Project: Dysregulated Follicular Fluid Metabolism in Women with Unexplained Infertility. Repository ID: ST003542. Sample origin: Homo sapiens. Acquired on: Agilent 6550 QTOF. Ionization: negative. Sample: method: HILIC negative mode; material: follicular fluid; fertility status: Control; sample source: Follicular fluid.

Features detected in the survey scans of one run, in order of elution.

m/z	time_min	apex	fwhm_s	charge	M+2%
172.0355	8.21	9.5e2	22	-	-
161.8409	8.21	6.4e2	15	-	-
122.8939	8.21	3.3e2	36	-	-
232.7629	8.23	5.9e2	35	-	-
119.9147	8.23	3.8e2	18	-	-
203.7993	8.23	2.8e2	9	-	-
111.0081	8.25	6.3e2	49	-	-
198.9229	8.26	4.0e2	16	-	-
215.8107	8.26	3.9e2	31	-	-
166.8320	8.28	7.5e2	17	-	-
312.8811	8.28	4.9e2	22	-	-
176.9361	8.28	4.3e2	22	-	-
347.0764	8.33	4.3e2	21	-	-
154.9305	8.39	6.5e2	64	-	-
300.0496	8.39	3.5e2	11	-	-
346.0812	8.40	5.4e2	18	-	-
243.1349	8.40	5.2e2	10	-	-
156.9289	8.40	4.4e2	17	-	-
132.9954	8.42	6.9e2	50	-	-
193.0870	8.45	4.3e2	27	-	-
112.9390	8.47	4.1e2	16	-	-
123.0077	8.47	3.7e2	14	-	-
161.8420	8.53	7.5e2	127	-	-
138.8591	8.54	7.9e2	130	-	-
222.8058	8.54	6.2e2	43	-	-
102.9487	8.54	3.6e2	29	-	-
219.8119	8.56	9.8e2	17	-	-
214.8089	8.56	4.2e2	37	-	-
255.2330	8.58	6.4e2	28	-	-
223.8365	8.58	4.0e2	12	-	-
205.8373	8.58	3.5e2	10	-	-
170.9854	8.63	3.5e2	17	-	-
162.0194	8.64	6.4e2	33	-	-
133.0147	8.64	3.9e2	11	-	-
164.9265	8.66	7.8e2	44	-	-
196.8109	8.66	5.2e2	43	-	-
643.2410	8.66	3.0e2	13	-	-
232.7633	8.73	4.3e2	21	-	-
153.0193	8.73	4.0e2	13	-	-
230.7660	8.73	3.1e2	9	-	-
193.0861	8.73	2.9e2	19	-	-
177.0198	8.75	6.8e2	35	-	-
247.0259	8.75	5.2e2	55	-	-
217.8111	8.76	6.7e2	28	-	-
190.9953	8.76	3.7e2	11	-	-
221.1184	8.80	5.5e2	21	-	-
113.0230	8.81	6.8e2	31	-	-
259.8118	8.81	5.5e2	14	-	-
121.0290	8.81	3.2e2	17	-	-
166.8298	8.86	7.5e2	34	-	-
129.0185	8.98	6.1e2	11	-	-
198.9228	8.98	3.7e2	12	-	-
290.8728	8.99	7.7e2	18	-	-
177.0197	8.99	7.2e2	7	-	-
184.8747	8.99	3.1e2	14	-	-
362.0498	9.01	7.4e2	46	-	-
673.2288	9.01	5.4e2	24	-	-
100.0117	9.01	2.9e2	13	-	-
163.0030	9.03	8.1e2	44	-	-
292.8713	9.04	4.9e2	9	-	-
164.9575	9.06	2.5e2	7	-	-
112.9847	9.12	5.3e2	36	-	-
222.8060	9.12	4.6e2	23	-	-
178.9780	9.12	4.3e2	9	-	-
171.0181	9.14	5.1e2	37	-	-
223.8362	9.14	3.8e2	31	-	-
110.9420	9.15	4.4e2	69	-	-
156.9299	9.15	4.1e2	16	-	-
214.8107	9.17	5.1e2	13	-	-
190.9278	9.19	4.6e2	26	-	-
146.0252	9.19	4.2e2	15	-	-
215.8112	9.24	4.3e2	41	-	-
154.9317	9.26	6.2e2	22	-	-
133.0114	9.31	5.1e2	20	-	-
132.9957	9.34	5.7e2	5	-	-
215.0558	9.34	4.1e2	32	-	-
123.0079	9.36	4.5e2	27	-	-
283.2619	9.38	6.4e2	15	-	-
607.1998	9.38	4.4e2	14	-	-
175.8265	9.39	8.9e2	23	-	-
217.8083	9.39	8.6e2	74	-	-
222.8039	9.39	5.3e2	51	-	-
111.0084	9.41	3.5e2	18	-	-
132.9917	9.43	5.1e2	11	-	-
214.8095	9.46	3.9e2	12	-	-
177.0188	9.52	9.2e2	19	-	-
171.0212	9.52	5.1e2	12	-	-
314.8788	9.54	5.4e2	61	-	-
128.0102	9.54	5.1e2	12	-	-
275.0888	9.54	3.6e2	13	-	-
200.8046	9.55	3.3e2	13	-	-
283.2622	9.57	5.8e2	17	-	-
146.0252	9.57	4.0e2	21	-	-
215.8113	9.59	5.6e2	31	-	-
632.2036	9.59	4.8e2	28	-	-
122.0250	9.60	3.4e2	12	-	-
171.0185	9.62	7.4e2	12	-	-
234.9877	9.62	4.3e2	25	-	-
129.0189	9.62	4.0e2	12	-	-
214.8055	9.70	3.2e2	11	-	-
162.9991	9.74	5.5e2	14	-	-
275.0882	9.77	3.5e2	5	-	-
159.1009	9.80	4.0e2	8	-	-
170.9910	9.84	7.4e2	23	-	-
198.9231	9.84	3.5e2	13	-	-
362.0503	9.93	7.4e2	62	-	-
214.8103	9.93	4.4e2	27	-	-
176.0448	9.93	3.5e2	11	-	-
132.9965	9.94	6.6e2	38	-	-
133.0129	9.94	5.1e2	14	-	-
170.9863	9.94	5.1e2	9	-	-
223.8374	9.94	5.0e2	11	-	-
138.8574	9.94	4.9e2	16	-	-
275.0860	9.96	3.3e2	12	-	-
169.8333	9.98	5.3e2	10	-	-
127.0401	9.98	3.4e2	11	-	-
312.8809	9.99	6.0e2	93	-	-
283.2645	9.99	5.4e2	9	-	-
190.9983	10.01	5.7e2	27	-	-
178.8230	10.03	7.7e2	54	-	-
128.0109	10.07	4.6e2	29	-	-
200.8054	10.07	3.9e2	18	-	-
122.0246	10.07	3.2e2	12	-	-
234.9869	10.09	4.2e2	15	-	-
217.8062	10.11	9.2e2	11	-	-
219.8084	10.12	8.0e2	35	-	-
222.8072	10.12	4.3e2	20	-	-
314.8739	10.12	4.2e2	13	-	-
417.0745	10.12	3.9e2	12	-	-
111.0094	10.12	3.7e2	9	-	-
223.8384	10.12	3.4e2	5	-	-
116.9276	10.12	3.2e2	13	-	-
177.0200	10.14	6.8e2	10	-	-
229.1439	10.18	6.3e2	30	-	-
188.0560	10.19	5.7e2	50	-	-
221.1166	10.19	3.0e2	12	-	-
127.0035	10.21	6.5e2	35	-	-
178.8204	10.32	7.2e2	17	-	-
151.0065	10.32	7.1e2	23	-	-
137.0235	10.32	6.1e2	54	-	-
314.8796	10.32	4.3e2	22	-	-
167.8363	10.34	4.4e2	27	-	-
132.9940	10.39	6.3e2	23	-	-
163.8384	10.39	5.7e2	24	-	-
214.8091	10.39	3.4e2	11	-	-
158.9781	10.41	7.9e2	37	-	-
283.2638	10.41	6.7e2	47	-	-
234.9888	10.41	4.2e2	10	-	-
109.0291	10.44	6.1e2	12	-	-
153.0188	10.50	5.9e2	69	-	-
217.8071	10.50	4.8e2	13	-	-
116.9262	10.50	3.7e2	12	-	-
190.0137	10.54	5.2e2	39	-	-
176.0401	10.56	6.3e2	17	-	-
162.0190	10.59	8.9e2	78	-	-
312.8781	10.59	4.6e2	9	-	-
145.0615	10.61	8.4e2	8	-	-
217.8095	10.61	8.3e2	59	-	-
187.9387	10.62	3.3e2	8	-	-
193.0361	10.68	4.9e2	10	-	-
111.0092	10.68	4.2e2	12	-	-
177.0407	10.68	3.3e2	11	-	-
163.8397	10.70	6.0e2	18	-	-
138.8568	10.70	5.8e2	13	-	-
255.2321	10.73	7.7e2	76	-	-
512.2994	10.73	7.5e2	36	-	-
109.0282	10.73	4.1e2	10	-	-
247.0256	10.75	8.4e2	43	-	-
170.0137	10.75	7.2e2	13	-	-
198.8045	10.75	5.1e2	25	-	-
215.0559	10.77	9.7e2	47	-	-
234.9887	10.77	5.4e2	38	-	-
215.8103	10.77	3.2e2	20	-	-
103.9203	10.78	4.4e2	18	-	-
123.0071	10.78	3.8e2	13	-	-
219.8096	10.80	8.7e2	18	-	-
176.0394	10.80	6.3e2	8	-	-
116.9280	10.82	5.0e2	23	-	-
452.2768	10.82	3.6e2	24	-	-
620.3000	10.88	6.7e2	41	-	-
127.0399	10.89	5.0e2	14	-	-
215.0518	10.91	6.8e2	14	-	-
138.8592	10.91	6.3e2	111	-	-
171.0199	10.93	6.0e2	10	-	-
147.0092	10.96	9.2e2	13	-	-
161.8417	10.96	5.5e2	114	-	-
314.8780	10.96	5.0e2	28	-	-
222.8058	10.96	4.3e2	10	-	-
252.9998	10.96	4.1e2	19	-	-
223.8355	10.98	5.5e2	51	-	-
391.2842	10.98	4.7e2	23	-	-
109.0291	11.00	3.7e2	8	-	-
178.8228	11.01	7.5e2	71	-	-
200.8042	11.01	3.7e2	23	-	-
193.0652	11.01	3.6e2	10	-	-
215.0125	11.07	4.4e2	11	-	-
214.8084	11.07	4.0e2	18	-	-
335.0400	11.09	4.0e2	23	-	-
283.2638	11.11	8.2e2	91	-	-
177.0172	11.12	9.4e2	66	-	-
247.0222	11.14	8.9e2	38	-	-
234.0030	11.14	3.7e2	28	-	-
178.8203	11.16	4.7e2	11	-	-
183.0301	11.16	4.3e2	15	-	-
255.1561	11.17	5.3e2	15	-	-
132.9966	11.21	6.5e2	13	-	-
152.9980	11.26	3.6e2	9	-	-
124.0136	11.26	3.1e2	7	-	-
193.0355	11.28	6.6e2	19	-	-
123.0084	11.31	5.6e2	34	-	-
254.0458	11.31	5.5e2	22	-	-
115.0033	11.31	4.7e2	42	-	-
478.2937	11.31	4.5e2	19	-	-
185.1178	11.33	9.5e2	5	-	-
181.0496	11.33	9.3e2	33	-	-
133.0088	11.35	8.3e2	13	-	-
517.3034	11.35	3.0e2	12	-	-
165.0204	11.36	5.6e2	26	-	-
620.2963	11.36	4.4e2	13	-	-
539.3193	11.40	5.2e2	28	-	-
323.0288	11.40	4.3e2	20	-	-
234.9835	11.40	4.3e2	17	-	-
345.0881	11.40	3.2e2	8	-	-
335.0405	11.46	3.9e2	33	-	-
177.0201	11.48	8.6e2	11	-	-
127.0389	11.48	3.9e2	18	-	-
203.7989	11.48	3.4e2	14	-	-
231.9278	11.49	7.2e2	11	-	-
190.0147	11.51	7.2e2	69	-	-
137.0242	11.51	6.6e2	39	-	-
176.0419	11.51	4.3e2	16	-	-
128.0343	11.51	3.4e2	16	-	-
616.3019	11.53	3.9e2	20	-	-
185.1172	11.54	5.8e2	13	-	-
174.9517	11.56	9.7e2	39	-	-
220.8072	11.56	9.5e2	46	-	-
163.0028	11.56	9.1e2	49	-	-
165.0541	11.58	7.5e2	15	-	-
193.0330	11.58	7.0e2	16	-	-
285.0397	11.58	5.0e2	36	-	-
171.0187	11.64	6.9e2	17	-	-
127.0041	11.64	5.9e2	49	-	-
234.9889	11.64	5.0e2	12	-	-
109.0293	11.64	4.8e2	56	-	-
291.0166	11.64	4.6e2	11	-	-
252.9984	11.64	4.5e2	23	-	-
219.8084	11.65	6.2e2	8	-	-
121.0286	11.70	8.9e2	70	-	-
578.3022	11.70	5.8e2	34	-	-
183.0277	11.70	4.9e2	26	-	-
500.2803	11.72	5.9e2	44	-	-
476.2767	11.72	5.9e2	37	-	-
164.9997	11.72	4.1e2	21	-	-
297.2422	11.72	4.0e2	32	-	-
301.0519	11.73	6.9e2	23	-	-
418.0757	11.73	5.6e2	36	-	-
654.2738	11.73	3.4e2	18	-	-
247.0279	11.75	7.9e2	23	-	-
259.8144	11.75	7.9e2	96	-	-
190.9954	11.75	7.0e2	52	-	-
612.3241	11.75	6.7e2	16	-	-
254.0415	11.77	5.3e2	12	-	-
194.9456	11.77	4.6e2	39	-	-
176.0455	11.77	2.9e2	12	-	-
163.0013	11.83	8.8e2	12	-	-
500.2761	11.83	7.0e2	22	-	-
122.0238	11.83	3.8e2	9	-	-
187.1336	11.85	8.8e2	22	-	-
146.0243	11.89	6.2e2	86	-	-
173.0087	11.89	4.7e2	29	-	-
163.8381	11.89	3.9e2	24	-	-
257.1764	11.89	3.3e2	12	-	-
127.0384	11.93	7.2e2	24	-	-
142.0871	11.93	4.1e2	16	-	-
323.0244	11.93	3.0e2	16	-	-
256.2370	11.93	2.7e2	15	-	-
556.3004	11.94	4.7e2	7	-	-
335.9304	11.94	3.1e2	12	-	-
231.9308	11.96	8.0e2	81	-	-
291.0159	12.02	5.0e2	11	-	-
223.0253	12.02	3.5e2	34	-	-
452.2772	12.04	7.2e2	44	-	-
203.7990	12.04	4.4e2	28	-	-
146.0455	12.04	4.2e2	13	-	-
176.0123	12.04	3.5e2	11	-	-
482.3148	12.08	9.5e2	25	-	-
335.0412	12.08	4.9e2	47	-	-
374.0851	12.08	4.5e2	12	-	-
257.0709	12.08	4.1e2	33	-	-
432.3198	12.08	3.9e2	10	-	-
310.8812	12.09	4.0e2	33	-	-
177.0199	12.11	9.8e2	15	-	-
223.8389	12.11	5.0e2	27	-	-
614.3440	12.13	4.6e2	30	-	-
433.0663	12.13	4.3e2	38	-	-
238.0492	12.13	4.0e2	7	-	-
110.9745	12.13	3.8e2	12	-	-
186.0760	12.14	4.4e2	36	-	-
431.3142	12.16	6.9e2	37	-	-
183.0304	12.16	4.2e2	40	-	-
533.3005	12.21	5.2e2	38	-	-
128.0348	12.21	4.5e2	32	-	-
526.3487	12.22	6.3e2	32	-	-
137.0251	12.22	6.2e2	15	-	-
478.2936	12.22	6.2e2	38	-	-
593.3040	12.22	5.2e2	35	-	-
608.3181	12.22	4.8e2	34	-	-
335.9296	12.22	3.4e2	16	-	-
327.0297	12.26	3.6e2	12	-	-
309.2074	12.28	9.7e2	24	-	-
273.1078	12.28	8.9e2	21	-	-
127.0024	12.28	7.8e2	46	-	-
216.0874	12.28	7.5e2	32	-	-
515.2852	12.28	6.5e2	24	-	-
348.2266	12.28	5.2e2	24	-	-
230.0667	12.28	4.7e2	23	-	-
526.2957	12.28	4.5e2	18	-	-
299.2586	12.28	4.2e2	28	-	-
265.1481	12.28	3.4e2	15	-	-
314.8793	12.30	8.1e2	121	-	-
171.0182	12.30	7.3e2	44	-	-
176.0139	12.30	4.4e2	12	-	-
217.8099	12.30	3.0e2	12	-	-
190.9979	12.33	8.7e2	96	-	-
283.1921	12.33	6.6e2	48	-	-
166.9979	12.33	4.2e2	13	-	-
297.2441	12.33	3.6e2	12	-	-
291.0304	12.33	2.9e2	20	-	-
156.1028	12.33	2.8e2	9	-	-
196.8107	12.35	9.7e2	93	-	-
177.0162	12.35	7.9e2	10	-	-
174.9509	12.35	7.7e2	12	-	-
523.2926	12.35	7.3e2	19	-	-
497.2747	12.35	5.4e2	38	-	-
194.9447	12.35	5.4e2	22	-	-
525.2950	12.35	4.6e2	15	-	-
537.3287	12.35	3.9e2	40	-	-
556.3151	12.41	8.5e2	36	1	-
362.0524	12.41	4.4e2	7	-	-
220.8074	12.41	4.3e2	15	-	-
216.8083	12.42	4.6e2	50	-	-
137.0230	12.46	7.8e2	35	-	-
524.3351	12.46	6.3e2	35	-	-
176.0440	12.46	4.4e2	7	-	-
552.3655	12.47	4.1e2	17	-	-
325.0567	12.47	3.0e2	13	-	-
153.0193	12.49	6.8e2	37	-	-
386.0767	12.49	4.5e2	26	-	-
342.0234	12.49	4.0e2	9	-	-
234.0007	12.51	5.6e2	20	-	-
191.0156	12.51	4.3e2	16	-	-
217.8107	12.51	4.2e2	13	-	-
327.0329	12.51	4.0e2	8	-	-
186.0777	12.52	6.9e2	13	-	-
123.0075	12.52	5.3e2	55	-	-
558.3136	12.52	4.2e2	23	-	-
227.2013	12.52	3.5e2	11	-	-
127.0388	12.54	7.6e2	33	-	-
607.2619	12.54	6.3e2	11	-	-
174.0170	12.54	5.1e2	20	-	-
311.1699	12.54	4.6e2	20	-	-
236.9014	12.56	5.5e2	39	-	-
222.8411	12.56	4.1e2	11	-	-
112.9851	12.61	6.9e2	62	-	-
539.2488	12.61	6.8e2	49	-	-
203.7988	12.61	5.7e2	21	-	-
285.0403	12.61	4.8e2	47	-	-
205.0338	12.61	4.6e2	52	-	-
154.8674	12.61	4.1e2	24	-	-
554.3452	12.65	7.4e2	34	-	-
220.8059	12.65	5.1e2	11	-	-
161.8426	12.67	4.4e2	16	-	-
183.0292	12.67	4.2e2	13	-	-
146.0239	12.68	7.8e2	32	-	-
309.2069	12.68	7.5e2	23	-	-
523.2974	12.68	6.2e2	9	-	-
291.0132	12.68	4.3e2	13	-	-
190.0372	12.68	4.2e2	19	-	-
325.0509	12.70	3.6e2	11	-	-
165.0184	12.72	8.9e2	108	-	-
194.9434	12.72	4.9e2	9	-	-
109.0285	12.72	4.6e2	27	-	-
346.0925	12.72	3.2e2	5	-	-
186.0758	12.73	5.4e2	79	-	-
110.9752	12.73	4.7e2	23	-	-
552.3673	12.73	3.6e2	15	-	-
174.9452	12.75	9.1e2	22	-	-
157.9309	12.75	3.2e2	9	-	-
177.0393	12.79	9.8e2	18	-	-
607.2651	12.79	6.7e2	25	-	-
161.8414	12.79	4.6e2	32	-	-
297.2037	12.79	3.4e2	10	-	-
449.3111	12.79	3.2e2	18	-	-
234.9892	12.83	6.5e2	65	-	-
233.0663	12.85	7.7e2	23	-	-
121.0261	12.85	6.3e2	12	-	-
171.0194	12.85	6.0e2	12	-	-
371.9057	12.85	3.7e2	64	-	-
178.8836	12.85	3.2e2	10	-	-
448.3063	12.87	8.0e2	19	-	-
